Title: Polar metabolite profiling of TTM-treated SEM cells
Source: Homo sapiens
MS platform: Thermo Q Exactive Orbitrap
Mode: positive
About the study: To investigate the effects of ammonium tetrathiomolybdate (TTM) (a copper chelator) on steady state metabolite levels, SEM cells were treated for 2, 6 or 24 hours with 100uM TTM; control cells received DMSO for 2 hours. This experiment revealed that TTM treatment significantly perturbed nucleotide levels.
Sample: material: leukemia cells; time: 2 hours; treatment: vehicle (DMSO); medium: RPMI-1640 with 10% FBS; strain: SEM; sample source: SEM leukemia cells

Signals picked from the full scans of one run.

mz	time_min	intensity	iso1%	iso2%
256.130	5.34	1.5e5	-	-
154.062	5.34	1.5e5	-	-
296.077	5.34	1.4e5	-	-
227.140	5.34	1.4e5	-	-
595.960	5.34	1.1e5	-	-
236.114	5.36	3.5e5	-	-
269.100	5.36	2.7e5	-	-
233.086	5.36	2.6e5	-	-
233.114	5.36	2.3e5	-	-
569.963	5.36	2.1e5	-	-
394.354	5.36	2.1e5	-	-
231.118	5.36	2.1e5	-	-
193.134	5.36	2.0e5	-	-
118.123	5.36	1.9e5	-	-
251.096	5.36	1.9e5	-	-
285.081	5.36	1.8e5	-	-
99.056	5.37	6.8e5	-	-
212.104	5.37	3.2e5	-	-
334.114	5.37	3.0e5	-	-
205.119	5.37	2.6e5	-	-
382.072	5.37	2.3e5	-	-
205.105	5.37	2.2e5	-	-
260.125	5.37	2.1e5	-	-
224.104	5.37	2.0e5	-	-
228.099	5.37	1.9e5	-	-
210.101	5.37	1.4e5	-	-
322.114	5.39	1.9e5	-	-
263.125	5.39	1.6e5	-	-
155.107	5.39	1.5e5	-	-
185.086	5.41	2.6e5	-	-
482.907	5.41	2.3e5	-	-
233.066	5.41	1.8e5	-	-
240.143	5.41	1.5e5	-	-
175.080	5.41	1.5e5	-	-
248.077	5.41	1.5e5	-	-
158.191	5.41	1.3e5	-	-
477.952	5.43	6.9e5	-	-
203.056	5.43	5.1e5	-	-
254.067	5.43	4.8e5	-	-
235.076	5.43	4.0e5	-	-
286.141	5.43	4.0e5	-	-
226.181	5.43	3.9e5	-	-
150.055	5.43	3.9e5	-	-
226.072	5.43	3.5e5	-	-
300.109	5.43	3.5e5	-	-
301.104	5.43	3.1e5	-	-
532.017	5.43	3.1e5	-	-
304.103	5.43	3.0e5	-	-
142.087	5.43	2.5e5	-	-
140.071	5.43	2.3e5	-	-
410.942	5.43	2.1e5	-	-
383.219	5.43	2.0e5	-	-
156.139	5.43	1.9e5	-	-
236.077	5.43	1.8e5	-	-
258.117	5.43	1.7e5	-	-
207.125	5.43	1.5e5	-	-
291.120	5.43	1.5e5	-	-
218.067	5.43	1.4e5	-	-
365.208	5.43	1.4e5	-	-
103.051	5.43	1.3e5	-	-
159.121	5.43	1.3e5	-	-
376.125	5.43	1.3e5	-	-
663.456	5.43	1.2e5	-	-
408.370	5.43	1.2e5	-	-
142.050	5.45	7.9e5	-	-
451.938	5.45	3.7e5	-	-
318.119	5.45	3.4e5	-	-
284.125	5.45	3.0e5	-	-
85.076	5.45	2.4e5	-	-
98.072	5.45	2.3e5	-	-
140.108	5.45	2.3e5	-	-
229.119	5.45	1.9e5	-	-
253.082	5.45	1.6e5	-	-
307.103	5.45	1.6e5	-	-
152.035	5.45	1.5e5	-	-
272.114	5.45	1.4e5	-	-
242.114	5.47	3.3e5	-	-
448.978	5.47	2.4e5	-	-
272.125	5.47	2.3e5	-	-
144.077	5.47	2.3e5	-	-
140.035	5.47	2.2e5	-	-
188.056	5.47	1.4e5	-	-
385.125	5.47	1.3e5	-	-
98.097	5.47	1.2e5	-	-
466.909	5.49	8.9e5	19	19
249.109	5.49	5.2e5	-	-
264.108	5.49	3.8e5	-	-
452.930	5.49	2.9e5	-	-
186.089	5.49	2.8e5	-	-
215.067	5.49	2.3e5	-	-
168.114	5.49	1.7e5	-	-
250.052	5.49	1.6e5	-	-
536.168	5.49	1.6e5	-	-
247.167	5.49	1.4e5	-	-
89.108	5.49	1.3e5	-	-
364.125	5.49	1.2e5	-	-
112.051	5.51	4.8e5	-	-
219.098	5.51	4.3e5	-	-
185.101	5.51	3.1e5	-	-
474.011	5.51	2.3e5	-	-
278.124	5.51	2.1e5	-	-
846.907	5.51	1.9e5	-	-
274.141	5.51	1.8e5	-	-
166.098	5.51	1.7e5	-	-
294.060	5.51	1.5e5	-	-
360.094	5.51	1.5e5	-	-
282.098	5.51	1.5e5	-	-
123.081	5.51	1.4e5	-	-
154.087	5.51	1.2e5	-	-
570.460	5.51	1.2e5	-	-
182.093	5.51	1.2e5	-	-
560.048	5.53	6.2e5	30	-
223.101	5.53	4.5e5	-	-
118.080	5.53	2.7e5	-	-
300.120	5.53	1.4e5	-	-
436.934	5.53	1.3e5	-	-
185.085	5.55	3.0e5	-	-
302.135	5.55	2.9e5	-	-
132.097	5.55	1.8e5	-	-
192.078	5.55	1.4e5	-	-
208.082	5.55	1.2e5	-	-
186.089	5.57	2.9e5	-	-
567.066	5.57	2.7e5	-	-
218.114	5.57	2.3e5	-	-
172.097	5.57	1.8e5	-	-
247.093	5.57	1.8e5	-	-
256.176	5.57	1.7e5	-	-
205.091	5.57	1.7e5	-	-
193.003	5.57	1.3e5	-	-
680.481	5.57	1.2e5	-	-
372.130	5.57	1.1e5	-	-
345.130	5.57	9.8e4	-	-
528.077	5.59	1.4e5	-	-
134.107	5.59	1.3e5	-	-
320.098	5.59	1.1e5	-	-
131.082	5.60	8.2e5	-	-
816.934	5.60	6.6e5	-	-
173.056	5.60	4.8e5	-	-
119.084	5.60	3.8e5	-	-
289.093	5.60	3.6e5	-	-
124.064	5.60	2.6e5	-	-
132.108	5.60	1.8e5	-	-
496.941	5.60	1.8e5	-	-
374.109	5.60	1.7e5	-	-
343.132	5.60	1.7e5	-	-
181.062	5.60	1.1e5	-	-
154.050	5.62	5.9e5	-	-
129.105	5.62	4.9e5	-	-
132.066	5.62	2.1e5	-	-
115.087	5.62	1.3e5	-	-
171.186	5.62	1.3e5	-	-
326.255	5.62	1.2e5	-	-
365.208	5.62	1.2e5	-	-
220.082	5.64	5.8e5	-	-
91.107	5.64	1.4e5	-	-
112.087	5.64	1.3e5	-	-
139.114	5.64	1.2e5	-	-
118.082	5.66	6.4e5	-	-
150.077	5.66	4.7e5	-	-
118.092	5.66	3.0e5	-	-
336.024	5.66	1.4e5	-	-
242.078	5.66	1.4e5	-	-
166.072	5.66	1.3e5	-	-
205.087	5.66	8.9e4	-	-
420.958	5.68	2.9e5	-	-
187.097	5.68	2.7e5	-	-
153.103	5.68	2.1e5	-	-
186.089	5.68	2.0e5	-	-
181.098	5.68	1.6e5	-	-
257.096	5.68	1.5e5	-	-
358.369	5.68	1.2e5	-	-
172.061	5.70	7.0e5	-	-
116.071	5.70	5.0e5	-	-
247.075	5.70	1.7e5	-	-
120.093	5.70	1.4e5	-	-
118.095	5.72	1.4e5	-	-
384.297	5.72	1.1e5	-	-
80.050	5.74	1.2e5	-	-
118.066	5.76	1.4e5	-	-
302.017	5.76	1.3e5	-	-
131.163	5.76	1.2e5	-	-
251.047	5.76	1.0e5	-	-
362.110	5.76	9.3e4	-	-
185.085	5.78	2.2e5	-	-
100.076	5.78	1.3e5	-	-
152.035	5.78	1.1e5	-	-
154.074	5.78	9.9e4	-	-
120.061	5.80	3.4e5	-	-
468.391	5.80	1.2e5	-	-
452.396	5.80	1.2e5	-	-
163.076	5.80	1.1e5	-	-
263.103	5.82	5.0e5	-	-
281.114	5.82	4.1e5	-	-
102.052	5.82	3.6e5	-	-
296.132	5.82	1.9e5	-	-
498.029	5.82	1.5e5	-	-
253.119	5.82	1.5e5	-	-
343.114	5.82	1.1e5	-	-
125.108	5.82	1.0e5	-	-
354.250	5.82	9.1e4	-	-
167.155	5.83	6.3e5	-	-
325.121	5.83	3.9e5	-	-
602.003	5.83	1.9e5	-	-
210.101	5.83	1.0e5	-	-
152.055	5.87	1.4e5	-	-
195.088	5.87	9.4e4	-	-
209.093	5.89	9.1e5	11	-
90.067	5.89	8.8e5	-	-
278.105	5.89	4.6e5	-	-
155.055	5.89	4.3e5	-	-
549.015	5.89	4.2e5	-	-
260.094	5.89	1.9e5	-	-
292.115	5.89	1.8e5	-	-
183.113	5.89	1.5e5	-	-
300.203	5.89	1.5e5	-	-
335.107	5.89	1.5e5	-	-
166.108	5.89	1.4e5	-	-
408.370	5.89	1.2e5	-	-
570.459	5.89	1.1e5	-	-
154.087	5.89	1.1e5	-	-
344.098	5.89	9.5e4	-	-
158.085	5.89	9.1e4	-	-
133.032	5.91	6.6e5	-	-
198.044	5.91	3.4e5	-	-
550.007	5.91	2.6e5	-	-
151.062	5.91	2.0e5	-	-
231.110	5.91	1.8e5	-	-
912.013	5.91	1.5e5	-	-
132.066	5.91	1.3e5	-	-
285.081	5.91	1.2e5	-	-
160.097	5.91	1.2e5	-	-
107.066	5.91	1.1e5	-	-
203.092	5.93	2.9e5	-	-
165.103	5.93	1.2e5	-	-
82.053	5.93	8.7e4	-	-
146.063	5.95	1.7e5	-	-
137.046	5.95	1.5e5	-	-
157.071	5.95	1.3e5	-	-
254.114	5.95	1.1e5	-	-
229.200	5.95	1.1e5	-	-
274.275	5.95	1.1e5	-	-
159.092	5.95	9.2e4	-	-
109.064	5.97	6.0e5	-	-
158.069	5.97	4.7e5	-	-
182.093	5.97	2.0e5	-	-
140.045	5.97	1.6e5	-	-
258.109	5.97	1.0e5	-	-
270.109	5.97	8.2e4	-	-
526.433	5.99	1.6e5	-	-
186.124	5.99	1.2e5	-	-
659.044	5.99	1.1e5	-	-
101.060	5.99	1.0e5	-	-
120.072	6.01	3.5e5	-	-
203.111	6.01	2.9e5	-	-
277.138	6.01	1.2e5	-	-
171.186	6.01	8.9e4	-	-
204.101	6.03	4.8e5	-	-
246.114	6.03	2.5e5	-	-
242.103	6.03	1.8e5	-	-
518.036	6.03	1.2e5	-	-
123.092	6.03	1.1e5	-	-
358.369	6.03	1.1e5	-	-
300.120	6.03	1.0e5	-	-
260.114	6.05	6.0e5	-	-
120.061	6.05	4.4e5	-	-
237.088	6.05	2.8e5	-	-
263.070	6.05	2.2e5	-	-
120.072	6.05	2.1e5	-	-
211.089	6.05	1.6e5	-	-
199.181	6.05	1.5e5	-	-
283.093	6.05	1.1e5	-	-
326.255	6.05	1.1e5	-	-
229.100	6.07	4.6e5	-	-
155.069	6.07	4.5e5	-	-
129.105	6.07	3.3e5	-	-
189.075	6.07	2.7e5	-	-
307.077	6.07	2.0e5	-	-
146.062	6.07	1.5e5	-	-
286.250	6.07	1.3e5	-	-
109.102	6.07	1.3e5	-	-
156.139	6.07	1.1e5	-	-
79.029	6.07	1.1e5	-	-
318.100	6.07	9.9e4	-	-
118.050	6.07	9.6e4	-	-
87.092	6.07	9.5e4	-	-
108.069	6.07	9.3e4	-	-
123.081	6.07	9.2e4	-	-
180.033	6.08	3.0e5	-	-
172.072	6.08	2.6e5	-	-
364.125	6.08	1.1e5	-	-
277.201	6.08	9.1e4	-	-
247.110	6.10	8.0e5	-	-
121.063	6.10	2.7e5	-	-
134.118	6.10	2.3e5	-	-
643.084	6.10	1.6e5	-	-
224.102	6.10	1.5e5	-	-
98.072	6.10	1.2e5	-	-
198.088	6.10	1.1e5	-	-
570.460	6.10	1.1e5	-	-
120.071	6.12	3.9e5	-	-
218.176	6.12	2.1e5	-	-
146.063	6.12	1.6e5	-	-
220.130	6.12	1.2e5	-	-
331.003	6.12	1.2e5	-	-
517.043	6.14	3.2e5	-	-
129.105	6.14	3.1e5	-	-
435.940	6.14	1.8e5	-	-
240.099	6.14	1.3e5	-	-
452.396	6.14	1.3e5	-	-
248.094	6.14	9.4e4	-	-
102.052	6.16	5.2e5	-	-
182.191	6.16	3.3e5	-	-
172.109	6.16	2.7e5	-	-
230.103	6.18	8.1e5	-	-
216.099	6.18	2.2e5	-	-
172.097	6.18	1.5e5	-	-
144.079	6.18	1.1e5	-	-
150.056	6.18	1.1e5	-	-
224.040	6.18	1.0e5	-	-
362.109	6.18	9.2e4	-	-
103.052	6.20	3.1e5	-	-
349.142	6.20	2.7e5	-	-
159.070	6.20	1.9e5	-	-
218.086	6.20	1.6e5	-	-
449.339	6.20	1.0e5	-	-
576.007	6.22	6.5e5	29	-
294.156	6.22	1.2e5	-	-
240.143	6.22	1.1e5	-	-
368.426	6.22	1.1e5	-	-
348.146	6.22	9.4e4	-	-
335.107	6.22	8.5e4	-	-
817.936	6.24	2.5e5	-	-
124.059	6.24	2.3e5	-	-
141.060	6.24	1.7e5	-	-
436.934	6.24	1.3e5	-	-
120.056	6.24	9.9e4	-	-
240.051	6.24	9.8e4	-	-
141.071	6.26	1.9e5	-	-
84.064	6.26	9.6e4	-	-
164.144	6.26	8.7e4	-	-
160.074	6.28	2.7e5	-	-
159.083	6.28	2.4e5	-	-
161.081	6.28	2.4e5	-	-
142.064	6.28	2.3e5	-	-
830.909	6.28	1.4e5	-	-
594.017	6.28	9.5e4	-	-
358.114	6.28	9.2e4	-	-
120.062	6.30	2.4e5	-	-
159.072	6.30	2.4e5	-	-
141.062	6.30	1.7e5	-	-
166.072	6.30	1.0e5	-	-
170.082	6.30	9.7e4	-	-
185.074	6.31	9.3e4	-	-
679.980	6.33	1.9e5	-	-
179.082	6.33	1.7e5	-	-
459.977	6.33	1.6e5	-	-
164.083	6.33	1.3e5	-	-
163.076	6.33	1.3e5	-	-
344.099	6.33	1.2e5	-	-
285.073	6.33	9.9e4	-	-
129.105	6.35	3.2e5	-	-
185.166	6.35	1.6e5	-	-
175.108	6.35	1.6e5	-	-
277.201	6.35	1.2e5	-	-
379.995	6.35	1.0e5	-	-
408.370	6.35	9.7e4	-	-
125.108	6.35	9.6e4	-	-
193.144	6.35	9.3e4	-	-
513.088	6.37	8.0e5	-	-
282.098	6.37	1.2e5	-	-
434.937	6.39	8.3e5	-	-
836.918	6.39	7.0e5	32	22
852.892	6.39	2.9e5	-	-
242.078	6.39	9.9e4	-	-
114.111	6.39	9.5e4	-	-
184.109	6.41	5.3e5	-	-
165.052	6.41	2.9e5	-	-
631.054	6.41	1.5e5	-	-
496.941	6.41	8.3e4	-	-
123.100	6.41	8.2e4	-	-
244.093	6.43	4.6e5	-	-
102.059	6.43	3.6e5	-	-
181.029	6.43	1.6e5	-	-
128.144	6.43	1.2e5	-	-
292.084	6.43	1.1e5	-	-
79.029	6.43	1.0e5	-	-
270.109	6.49	1.1e5	-	-
368.265	6.49	1.0e5	-	-
536.168	6.49	9.2e4	-	-
436.144	6.51	8.5e5	-	-
247.130	6.51	7.1e5	-	-
630.051	6.51	4.5e5	-	-
365.999	6.51	3.5e5	-	-
289.056	6.51	3.1e5	-	-
211.109	6.51	1.5e5	-	-
190.051	6.51	1.3e5	-	-
116.046	6.51	1.2e5	-	-
170.093	6.53	8.1e5	-	-
262.129	6.53	6.2e5	-	-
164.092	6.53	1.4e5	-	-
